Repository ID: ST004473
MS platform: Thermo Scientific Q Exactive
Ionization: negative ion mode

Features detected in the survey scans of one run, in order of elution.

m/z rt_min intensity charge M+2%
603.973 17.37 4.7e5 - -
885.966 17.37 4.4e5 - -
747.488 17.37 4.3e5 - -
781.003 17.37 3.9e5 - -
493.492 17.37 3.2e5 - -
647.972 17.37 2.9e5 - -
817.510 17.37 5.0e5 - -
522.012 17.37 3.6e5 - -
87.009 17.37 3.5e5 - -
631.969 17.37 3.4e5 - -
424.983 17.37 3.3e5 - -
157.123 17.37 3.1e5 - -
756.981 17.38 3.0e5 - -
758.967 17.38 6.6e5 - -
78.959 17.38 5.8e5 - -
554.490 17.38 3.7e5 - -
922.973 17.38 3.5e5 - -
141.074 17.39 5.9e5 - -
644.975 17.39 5.1e5 - -
304.822 17.39 7.2e5 - -
915.487 17.40 3.9e5 - -
626.945 17.40 2.6e5 - -
633.537 17.40 2.5e5 - -
710.481 17.40 7.1e5 - -
799.046 17.40 4.6e5 - -
592.029 17.40 4.5e5 - -
610.970 17.41 1.2e6 - -
291.008 17.41 1.1e6 - -
223.149 17.41 9.3e5 - -
699.001 17.41 4.7e5 - -
612.503 17.41 3.2e5 - -
882.473 17.41 3.2e5 - -
468.706 17.41 6.5e5 - -
858.512 17.41 5.0e5 - -
940.013 17.41 4.7e5 - -
647.973 17.41 3.0e5 - -
805.530 17.41 2.7e5 - -
511.026 17.41 2.3e5 - -
386.784 17.42 1.4e6 1 -
118.970 17.42 8.7e5 - -
715.541 17.42 4.3e5 - -
106.041 17.42 3.9e5 - -
550.620 17.42 3.1e5 - -
923.473 17.42 2.9e5 - -
262.876 17.42 2.1e5 - -
795.976 17.42 3.4e5 - -
447.967 17.42 3.2e5 - -
471.985 17.42 3.1e5 - -
874.985 17.42 2.9e5 - -
688.974 17.42 2.6e5 - -
364.978 17.42 2.3e5 - -
616.998 17.43 5.3e5 - -
583.482 17.43 5.0e5 - -
755.977 17.43 4.6e5 - -
685.976 17.43 4.6e5 - -
963.975 17.43 2.4e5 - -
78.959 17.43 8.1e5 - -
223.146 17.43 8.1e5 - -
932.026 17.43 7.2e5 - -
141.966 17.43 7.1e5 - -
305.224 17.43 6.9e5 - -
973.028 17.43 5.3e5 - -
841.472 17.43 3.6e5 - -
329.988 17.43 3.2e5 - -
156.928 17.43 2.9e5 - -
183.014 17.44 2.9e5 - -
139.729 17.44 2.9e5 - -
904.982 17.45 2.2e5 - -
803.963 17.45 3.8e5 - -
759.469 17.45 3.4e5 - -
139.732 17.45 2.1e5 - -
82.003 17.46 6.3e5 - -
699.001 17.46 5.4e5 - -
631.969 17.46 4.4e5 - -
940.515 17.46 3.3e5 - -
307.998 17.46 2.9e5 - -
833.485 17.46 5.3e5 - -
390.034 17.46 5.2e5 - -
674.539 17.46 3.8e5 - -
788.992 17.46 3.6e5 - -
723.527 17.46 3.4e5 - -
815.017 17.46 3.2e5 - -
606.941 17.46 3.0e5 - -
684.980 17.46 2.7e5 - -
676.964 17.47 7.7e5 - -
873.985 17.47 7.1e5 - -
603.974 17.47 5.3e5 - -
387.322 17.47 5.1e5 - -
635.963 17.47 5.0e5 - -
522.011 17.47 3.6e5 - -
800.970 17.47 3.4e5 - -
967.968 17.47 3.2e5 - -
981.015 17.47 2.8e5 - -
424.983 17.47 2.6e5 - -
115.076 17.47 2.4e5 - -
736.008 17.47 3.7e5 - -
818.010 17.47 3.4e5 - -
952.495 17.47 3.1e5 - -
725.952 17.47 2.8e5 - -
718.965 17.47 2.7e5 - -
893.953 17.47 2.7e5 - -
157.053 17.47 2.6e5 - -
927.470 17.47 2.3e5 - -
846.030 17.48 5.5e5 1 -
956.489 17.48 3.5e5 - -
534.995 17.48 3.3e5 - -
387.267 17.48 1.4e6 - -
687.021 17.48 7.7e5 - -
469.350 17.48 6.4e5 - -
703.013 17.48 6.1e5 - -
624.985 17.48 5.3e5 - -
455.014 17.48 5.1e5 - -
823.011 17.48 3.9e5 - -
643.979 17.48 3.7e5 - -
551.444 17.48 3.7e5 - -
210.000 17.48 3.5e5 - -
365.964 17.48 3.3e5 - -
861.964 17.48 2.8e5 - -
128.005 17.48 2.3e5 - -
646.019 17.49 5.8e5 - -
308.031 17.49 5.7e5 - -
920.046 17.49 4.9e5 - -
742.993 17.49 3.7e5 - -
808.984 17.49 3.3e5 - -
981.516 17.50 2.4e5 - -
964.476 17.50 2.2e5 - -
554.015 17.51 5.6e5 - -
792.482 17.51 5.5e5 - -
712.964 17.51 3.4e5 - -
744.014 17.51 3.3e5 - -
504.972 17.51 3.3e5 - -
635.015 17.51 1.6e6 - -
141.074 17.51 7.4e5 - -
797.543 17.51 6.0e5 - -
659.002 17.51 4.2e5 - -
805.530 17.51 4.0e5 - -
955.988 17.51 3.9e5 - -
561.976 17.51 3.7e5 - -
166.984 17.51 3.3e5 - -
120.035 17.51 2.3e5 - -
263.149 17.51 2.0e5 - -
977.021 17.52 5.5e5 - -
911.995 17.52 4.6e5 - -
100.010 17.52 4.1e5 - -
509.989 17.52 3.2e5 - -
292.003 17.52 3.0e5 - -
630.960 17.52 2.8e5 - -
904.983 17.52 2.3e5 - -
282.976 17.52 4.0e5 - -
874.487 17.52 3.6e5 - -
887.532 17.52 2.5e5 - -
616.999 17.53 5.2e5 - -
562.973 17.53 5.0e5 - -
591.993 17.53 3.6e5 - -
541.979 17.53 8.5e5 - -
733.013 17.53 7.4e5 - -
605.018 17.53 6.6e5 - -
919.985 17.53 4.8e5 - -
878.962 17.53 3.1e5 - -
794.967 17.53 2.9e5 - -
633.537 17.53 2.9e5 - -
892.028 17.53 2.8e5 - -
639.957 17.53 2.8e5 - -
563.013 17.54 1.1e6 - -
82.003 17.54 6.3e5 - -
788.490 17.54 5.7e5 - -
992.995 17.54 5.1e5 - -
777.010 17.54 4.4e5 - -
682.025 17.54 3.6e5 - -
915.486 17.54 3.5e5 - -
945.008 17.54 3.2e5 - -
723.525 17.54 3.2e5 - -
676.993 17.54 3.0e5 - -
799.046 17.55 7.3e5 - -
592.029 17.55 5.5e5 - -
756.980 17.55 4.0e5 - -
932.527 17.55 4.7e5 - -
583.983 17.55 3.7e5 - -
877.978 17.55 3.5e5 - -
622.000 17.55 3.0e5 - -
654.005 17.55 2.8e5 - -
839.046 17.55 2.5e5 - -
886.989 17.55 2.5e5 - -
767.983 17.55 2.3e5 - -
386.783 17.56 1.5e6 - -
468.703 17.56 7.3e5 - -
386.735 17.56 5.0e5 - -
942.941 17.56 4.4e5 - -
824.997 17.56 4.0e5 - -
706.988 17.56 3.8e5 - -
537.017 17.56 3.7e5 - -
155.033 17.56 3.1e5 - -
961.550 17.56 2.6e5 - -
797.543 17.56 6.8e5 - -
920.046 17.56 6.4e5 - -
881.972 17.56 5.8e5 - -
650.987 17.56 3.6e5 - -
602.977 17.56 3.5e5 - -
673.997 17.56 3.3e5 - -
616.497 17.57 1.6e6 - -
910.993 17.57 8.4e5 - -
653.505 17.57 5.0e5 - -
757.042 17.57 3.0e5 - -
882.474 17.57 3.0e5 - -
141.966 17.57 6.8e5 - -
940.515 17.57 4.8e5 - -
837.980 17.57 4.4e5 - -
550.620 17.57 3.9e5 - -
156.928 17.57 2.7e5 - -
889.959 17.57 2.7e5 - -
791.982 17.58 1.1e6 - -
723.026 17.58 6.5e5 - -
583.483 17.58 6.1e5 - -
144.024 17.58 5.2e5 - -
922.973 17.58 4.9e5 2 -
628.478 17.58 4.2e5 - -
380.935 17.58 4.1e5 - -
660.990 17.58 3.3e5 - -
987.011 17.58 2.7e5 - -
575.495 17.58 1.2e6 - -
612.002 17.58 8.9e5 - -
534.493 17.58 8.5e5 - -
223.150 17.58 7.7e5 - -
860.996 17.58 5.3e5 - -
361.993 17.58 4.8e5 - -
721.961 17.58 4.5e5 - -
576.999 17.58 4.2e5 - -
859.013 17.58 3.4e5 - -
874.989 17.58 3.1e5 - -
471.986 17.58 2.7e5 - -
829.491 17.59 5.6e5 - -
934.954 17.59 5.2e5 - -
803.963 17.59 4.1e5 - -
551.449 17.59 3.6e5 - -
663.000 17.59 2.8e5 - -
501.007 17.59 2.7e5 - -
142.322 17.59 2.3e5 - -
739.502 17.59 1.1e6 - -
222.891 17.59 1.0e6 - -
386.734 17.59 5.2e5 - -
157.053 17.59 3.1e5 - -
838.043 17.60 9.0e5 - -
304.818 17.60 8.6e5 - -
674.038 17.60 8.2e5 - -
914.986 17.60 6.1e5 - -
701.992 17.60 4.0e5 - -
767.983 17.60 3.4e5 - -
554.490 17.60 3.2e5 - -
97.027 17.60 3.0e5 - -
125.993 17.60 2.7e5 - -
387.267 17.60 1.4e6 - -
787.989 17.60 1.2e6 - -
624.484 17.60 7.4e5 - -
776.510 17.60 7.2e5 - -
469.351 17.60 6.8e5 - -
955.988 17.60 5.6e5 - -
612.504 17.60 4.4e5 - -
633.540 17.60 3.8e5 - -
808.983 17.60 3.3e5 - -
829.992 17.61 3.9e5 - -
870.993 17.61 3.3e5 - -
718.468 17.61 3.1e5 2 -
865.998 17.61 2.7e5 - -
563.515 17.61 5.3e5 - -
636.995 17.61 2.8e5 - -
469.420 17.61 2.3e5 - -
223.148 17.62 9.6e5 - -
305.228 17.62 8.4e5 - -
899.013 17.62 6.8e5 - -
755.977 17.62 4.5e5 - -
386.787 17.62 1.4e6 1 -
768.523 17.62 1.1e6 - -
706.487 17.62 8.8e5 2 -
809.524 17.62 8.8e5 2 -
951.994 17.62 5.1e5 - -
851.026 17.62 4.7e5 - -
472.037 17.62 4.3e5 - -
595.492 17.62 3.5e5 - -
881.049 17.62 3.4e5 - -
887.531 17.62 2.5e5 - -
735.007 17.63 1.4e6 - -
756.542 17.63 7.1e5 - -
468.710 17.63 7.1e5 - -
805.029 17.63 6.4e5 - -
714.956 17.63 5.6e5 - -
522.011 17.63 4.6e5 - -
833.485 17.63 4.5e5 - -
963.973 17.63 4.4e5 - -
641.023 17.63 4.0e5 - -
892.028 17.63 3.8e5 - -
695.007 17.63 3.7e5 - -
554.041 17.63 3.3e5 - -
591.992 17.63 3.3e5 - -
511.026 17.63 3.2e5 - -
969.035 17.63 2.9e5 - -
944.008 17.63 6.5e5 - -
386.739 17.63 4.2e5 - -
390.000 17.63 2.9e5 - -
501.006 17.63 2.9e5 - -
156.928 17.63 2.8e5 - -
526.988 17.63 2.8e5 - -
907.000 17.63 2.7e5 - -
850.525 17.64 7.9e5 - -
940.013 17.64 6.3e5 - -
180.042 17.64 2.7e5 - -
880.047 17.64 1.1e6 - -
304.820 17.64 8.1e5 - -
899.513 17.64 4.6e5 - -
882.474 17.64 3.2e5 - -
904.008 17.65 1.1e6 - -
756.040 17.65 1.1e6 - -
106.041 17.65 6.8e5 - -
973.028 17.65 5.9e5 - -
628.478 17.65 4.3e5 - -
717.017 17.65 4.2e5 - -
636.043 17.65 3.1e5 - -
858.011 17.65 8.1e5 2 -
932.026 17.65 8.1e5 2 -
723.026 17.65 6.7e5 - -
728.023 17.65 5.7e5 - -
592.030 17.65 4.3e5 - -
824.996 17.65 3.2e5 - -
662.011 17.65 3.1e5 - -
645.518 17.66 1.2e6 - -
142.074 17.66 6.8e5 - -
751.482 17.66 6.6e5 - -
444.985 17.66 4.7e5 - -
920.547 17.66 4.1e5 - -
721.959 17.66 3.0e5 - -
850.025 17.66 1.4e6 - -
703.013 17.66 3.9e5 - -
818.011 17.66 3.5e5 - -
621.008 17.66 3.3e5 - -
575.999 17.67 1.5e6 - -
862.004 17.67 1.2e6 - -
891.025 17.67 1.0e6 2 -
715.541 17.67 8.4e5 - -
389.291 17.67 4.7e5 - -
928.034 17.67 4.7e5 - -
955.987 17.67 4.5e5 - -
952.496 17.67 3.8e5 - -
767.982 17.67 2.9e5 - -
468.637 17.67 2.5e5 - -
780.503 17.67 8.8e5 - -
986.011 17.67 8.6e5 - -
304.815 17.67 7.6e5 - -
840.970 17.67 6.5e5 - -
710.481 17.67 5.4e5 - -
741.006 17.67 4.9e5 - -
944.508 17.67 4.4e5 - -
726.980 17.67 3.3e5 - -
973.528 17.67 3.3e5 - -
129.056 17.67 3.2e5 - -
673.998 17.67 2.4e5 - -
387.272 17.68 1.5e6 - -
604.516 17.68 1.0e6 - -
222.890 17.68 7.7e5 - -
512.987 17.68 7.0e5 - -
838.545 17.68 6.9e5 - -
692.974 17.68 6.5e5 - -
870.493 17.68 5.7e5 - -
551.448 17.68 4.0e5 - -
911.495 17.68 3.8e5 - -
660.990 17.68 3.1e5 - -
345.221 17.68 2.2e5 - -
469.352 17.68 7.3e5 - -
903.507 17.68 5.8e5 - -
619.021 17.68 2.5e5 - -
734.970 17.68 2.5e5 - -
764.528 17.69 6.1e5 - -
140.799 17.69 5.6e5 - -
783.996 17.69 5.5e5 - -
686.519 17.69 1.3e6 - -
920.046 17.69 7.1e5 - -
799.969 17.69 6.2e5 2 -
879.547 17.69 5.5e5 - -
747.989 17.69 5.4e5 - -
387.318 17.69 4.9e5 - -
874.486 17.69 4.8e5 - -
781.003 17.69 4.7e5 - -
562.972 17.69 4.4e5 - -
967.968 17.69 2.8e5 - -
292.003 17.69 2.6e5 - -
821.504 17.70 9.1e5 - -
373.011 17.70 9.0e5 - -
862.506 17.70 7.1e5 - -
846.031 17.70 6.1e5 2 -
829.491 17.70 5.8e5 - -
981.016 17.70 5.5e5 - -
776.008 17.70 1.3e6 - -
869.991 17.70 8.6e5 - -
735.507 17.70 7.5e5 2 -
550.618 17.70 3.9e5 - -
784.497 17.70 3.5e5 - -
817.510 17.71 6.9e5 - -
764.027 17.71 6.6e5 - -
955.987 17.71 5.4e5 - -
769.024 17.71 5.0e5 - -
887.032 17.71 4.7e5 - -
682.025 17.71 4.1e5 - -
